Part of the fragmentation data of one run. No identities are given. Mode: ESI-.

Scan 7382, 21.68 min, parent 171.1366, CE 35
{161.0605, 88}
{139.2613, 98}
{109.1950, 100}
{98.5378, 98}
{73.8669, 91}
{56.1338, 97}
{54.3716, 78}
{50.1484, 81}

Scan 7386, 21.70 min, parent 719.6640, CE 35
{680.4846, 100}
{355.7287, 84}
{351.9015, 75}
{165.0201, 83}
{79.0848, 72}
{52.9281, 76}

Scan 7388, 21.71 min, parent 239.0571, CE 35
{165.8005, 100}
{157.2567, 84}
{90.5879, 74}
{65.5351, 75}
{63.8465, 69}
{63.3665, 70}
{59.0211, 65}

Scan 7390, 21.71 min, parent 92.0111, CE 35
{67.2513, 100}
{53.2133, 71}

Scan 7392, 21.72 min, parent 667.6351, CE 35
{480.7550, 100}
{230.2325, 96}
{144.9063, 87}
{87.1205, 79}
{79.9991, 74}

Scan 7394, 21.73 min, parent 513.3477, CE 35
{403.8516, 90}
{273.2382, 88}
{147.0389, 100}
{107.9161, 93}

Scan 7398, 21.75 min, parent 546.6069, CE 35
{306.8644, 88}
{195.9870, 100}
{76.0809, 82}
{70.0219, 84}

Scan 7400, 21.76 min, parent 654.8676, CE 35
{483.5679, 99}
{280.1303, 94}
{240.1779, 92}
{233.1457, 100}
{218.0412, 91}
{94.9019, 84}

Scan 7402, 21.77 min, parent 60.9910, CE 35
{56.9178, 100}

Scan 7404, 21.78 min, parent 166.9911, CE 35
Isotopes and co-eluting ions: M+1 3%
{166.9912, 15}
{68.9936, 100}

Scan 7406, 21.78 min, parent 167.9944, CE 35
{158.6813, 100}
{125.3947, 97}
{99.7744, 97}
{96.6080, 91}
{60.8179, 81}
{60.3705, 85}
{57.7805, 80}
{54.0430, 82}

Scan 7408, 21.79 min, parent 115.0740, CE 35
{90.0825, 97}
{56.9139, 71}
{55.0243, 100}

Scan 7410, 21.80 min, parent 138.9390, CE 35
{72.2281, 75}
{71.0820, 89}
{67.1394, 100}
{59.5554, 73}
{55.0271, 82}

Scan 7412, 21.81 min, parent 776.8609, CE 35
{621.2171, 100}
{620.3776, 86}
{312.9376, 78}
{225.1898, 76}

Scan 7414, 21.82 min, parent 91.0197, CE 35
{81.8573, 94}
{76.5393, 100}
{72.5466, 86}
{63.3473, 93}

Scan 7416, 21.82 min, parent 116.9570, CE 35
{113.0808, 88}
{110.4950, 100}
{108.6296, 97}
{97.3300, 97}
{74.9813, 84}
{55.2281, 86}

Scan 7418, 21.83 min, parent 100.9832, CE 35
{71.0094, 4}
{61.9862, 4}
{60.9911, 39}
{56.9938, 100}

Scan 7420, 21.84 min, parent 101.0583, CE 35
{99.4513, 80}
{73.9230, 81}
{73.0661, 100}
{69.1814, 92}
{61.7309, 84}

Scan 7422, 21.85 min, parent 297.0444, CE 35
{232.3238, 92}
{222.0718, 90}
{219.7767, 85}
{115.7067, 99}
{92.1921, 100}
{86.5311, 84}
{69.1300, 98}
{67.6282, 91}

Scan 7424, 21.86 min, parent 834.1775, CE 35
{743.0223, 99}
{492.1436, 100}
{219.0554, 82}
{111.2057, 77}
{86.4174, 75}

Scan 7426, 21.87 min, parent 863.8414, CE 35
{706.5200, 87}
{659.1537, 100}
{361.8906, 89}
{135.9936, 75}
{90.0959, 73}

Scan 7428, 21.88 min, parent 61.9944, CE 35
{60.2851, 100}
{60.2207, 93}
{59.8166, 79}
{59.3711, 81}
{59.3603, 86}
{58.9410, 75}
{58.8471, 92}
{58.7703, 86}
{57.8614, 93}
{56.7731, 81}
{55.6153, 84}
{54.2001, 89}
{53.5655, 90}
{53.2492, 91}
{53.1842, 89}
{50.4885, 82}

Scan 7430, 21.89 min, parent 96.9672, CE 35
{74.6112, 100}
{72.2980, 74}
{66.7291, 83}
{65.2941, 76}
{62.2708, 73}
{61.5684, 71}
{56.9027, 81}
{55.4644, 77}
{52.9395, 76}
{50.1855, 70}

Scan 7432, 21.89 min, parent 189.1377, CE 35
{164.0328, 15}
{120.0431, 94}
{76.9497, 7}
{56.9938, 100}

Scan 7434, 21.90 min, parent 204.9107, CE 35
{139.9202, 100}
{118.1453, 78}
{106.8444, 88}
{86.0943, 91}

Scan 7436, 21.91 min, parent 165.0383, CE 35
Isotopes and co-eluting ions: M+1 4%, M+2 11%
{165.0388, 31}
{149.0071, 100}
{104.9687, 15}
{89.0366, 17}
{74.0529, 16}

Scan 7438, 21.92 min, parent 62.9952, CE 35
{58.4967, 95}
{54.8491, 100}
{54.5395, 92}

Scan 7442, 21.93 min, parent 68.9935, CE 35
{68.9935, 100}
{57.9019, 5}
{56.4959, 5}
{51.9565, 5}

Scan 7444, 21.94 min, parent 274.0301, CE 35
{259.4307, 95}
{146.9995, 100}
{80.8686, 93}
{79.4261, 85}
{63.5758, 80}
{62.7678, 97}
{57.3094, 80}
{56.7488, 83}

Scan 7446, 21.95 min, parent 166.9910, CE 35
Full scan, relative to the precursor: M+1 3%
{166.9911, 7}
{68.9936, 100}

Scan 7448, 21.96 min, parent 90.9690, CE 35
{90.9691, 27}
{75.9882, 3}
{75.9600, 20}
{74.9885, 100}
{59.9651, 6}

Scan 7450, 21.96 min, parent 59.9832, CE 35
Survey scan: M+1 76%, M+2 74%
{59.9832, 100}
{59.0118, 5}

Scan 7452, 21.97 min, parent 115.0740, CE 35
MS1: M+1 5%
{115.0742, 100}
{107.2015, 6}
{92.4429, 6}
{90.6804, 6}
{83.0115, 28}
{71.0116, 35}
{62.8638, 7}
{60.6595, 7}

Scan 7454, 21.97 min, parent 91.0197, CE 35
{82.0420, 86}
{68.8791, 100}
{68.7081, 87}
{64.4418, 94}
{56.8525, 73}
{55.4585, 85}

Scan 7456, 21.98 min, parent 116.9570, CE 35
{110.7496, 100}
{102.8126, 99}
{90.4489, 96}
{66.8093, 81}
{52.1128, 77}

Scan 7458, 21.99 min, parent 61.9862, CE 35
{61.9944, 3}
{61.9862, 20}
{60.9910, 100}

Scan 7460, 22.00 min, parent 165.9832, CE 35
{81.9921, 100}
{65.9419, 94}
{58.0633, 83}
{53.9582, 96}

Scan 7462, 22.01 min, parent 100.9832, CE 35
{72.9910, 3}
{60.9910, 35}
{56.9938, 100}

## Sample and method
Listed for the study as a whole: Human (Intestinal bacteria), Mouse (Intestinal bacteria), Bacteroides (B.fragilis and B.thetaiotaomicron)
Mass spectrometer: Thermo Q-Exactive HF
Treatment: 13C-labelled inulin tracer
Time: 24 h
Method: HILIC-HRMS
Material: microbial cells
Study: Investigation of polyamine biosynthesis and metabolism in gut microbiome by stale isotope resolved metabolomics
